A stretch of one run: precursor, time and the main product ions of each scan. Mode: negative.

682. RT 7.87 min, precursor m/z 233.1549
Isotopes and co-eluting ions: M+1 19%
232.9622:2 233.1544:100

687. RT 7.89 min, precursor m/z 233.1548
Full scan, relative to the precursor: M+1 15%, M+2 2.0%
223.1042:3 233.1551:100

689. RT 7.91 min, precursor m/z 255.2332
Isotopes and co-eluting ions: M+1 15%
254.4571:13 255.2321:100

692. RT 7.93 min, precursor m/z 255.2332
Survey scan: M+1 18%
132.0823:7 178.6096:7 255.2340:100

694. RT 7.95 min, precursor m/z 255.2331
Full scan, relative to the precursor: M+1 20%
255.2335:100

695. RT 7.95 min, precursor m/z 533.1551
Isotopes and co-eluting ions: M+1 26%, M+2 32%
126.9054:100 312.2920:5 509.2255:5

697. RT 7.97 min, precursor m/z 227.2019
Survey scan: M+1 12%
227.2022:100

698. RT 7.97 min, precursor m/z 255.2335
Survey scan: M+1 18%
188.1372:9 255.2329:100

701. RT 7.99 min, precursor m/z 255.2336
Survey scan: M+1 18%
255.2330:100

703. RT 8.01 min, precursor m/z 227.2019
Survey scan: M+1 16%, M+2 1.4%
188.9392:6 227.2010:100

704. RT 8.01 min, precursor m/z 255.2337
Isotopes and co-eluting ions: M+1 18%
255.2357:100

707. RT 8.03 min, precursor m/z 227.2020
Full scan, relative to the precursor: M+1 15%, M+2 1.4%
227.2027:100

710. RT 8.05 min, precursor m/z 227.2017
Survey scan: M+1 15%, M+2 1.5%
209.1947:6 227.2013:100

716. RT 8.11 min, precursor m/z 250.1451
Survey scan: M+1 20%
162.9619:9 250.1446:100

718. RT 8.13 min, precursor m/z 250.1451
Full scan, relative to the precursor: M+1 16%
188.9427:10 250.1461:100

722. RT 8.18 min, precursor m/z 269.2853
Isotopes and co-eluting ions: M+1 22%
267.2723:100

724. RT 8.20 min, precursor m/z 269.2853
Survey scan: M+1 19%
267.2705:100

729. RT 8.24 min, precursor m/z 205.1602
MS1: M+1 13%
205.1599:100

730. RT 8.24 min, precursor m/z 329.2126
313.2568:100 329.2139:92

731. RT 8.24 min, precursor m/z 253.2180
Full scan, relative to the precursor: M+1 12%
253.2170:100

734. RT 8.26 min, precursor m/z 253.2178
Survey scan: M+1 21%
253.2170:100

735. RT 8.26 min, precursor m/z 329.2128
236.1066:24 329.2148:100

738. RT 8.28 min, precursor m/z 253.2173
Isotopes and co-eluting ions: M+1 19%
253.2186:100

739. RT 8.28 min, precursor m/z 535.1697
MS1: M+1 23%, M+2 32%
126.9053:100 511.2307:4

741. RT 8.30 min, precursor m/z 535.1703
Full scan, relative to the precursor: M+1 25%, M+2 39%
126.9048:100 509.2299:6

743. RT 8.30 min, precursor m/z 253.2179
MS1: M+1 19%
253.2178:100

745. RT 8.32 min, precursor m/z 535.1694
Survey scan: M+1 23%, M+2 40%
126.9052:100

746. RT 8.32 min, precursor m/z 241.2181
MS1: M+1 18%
132.1440:35 241.2157:100

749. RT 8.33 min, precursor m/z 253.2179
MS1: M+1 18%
253.1910:6 253.2166:100

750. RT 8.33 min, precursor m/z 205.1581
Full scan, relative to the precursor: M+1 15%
201.5654:2 205.1596:100

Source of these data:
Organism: Asparagopsis taxiformis
MS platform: Bruker timsTOF
Preparation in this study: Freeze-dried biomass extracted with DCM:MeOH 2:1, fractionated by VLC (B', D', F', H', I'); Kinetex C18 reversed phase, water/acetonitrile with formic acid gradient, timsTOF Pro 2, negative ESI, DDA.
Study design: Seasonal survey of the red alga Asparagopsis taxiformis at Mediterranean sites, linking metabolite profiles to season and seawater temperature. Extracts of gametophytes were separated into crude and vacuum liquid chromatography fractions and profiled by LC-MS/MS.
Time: Winter
Sampling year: 2021
Material: gametophyte thalli
This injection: temp: 20
Dataset: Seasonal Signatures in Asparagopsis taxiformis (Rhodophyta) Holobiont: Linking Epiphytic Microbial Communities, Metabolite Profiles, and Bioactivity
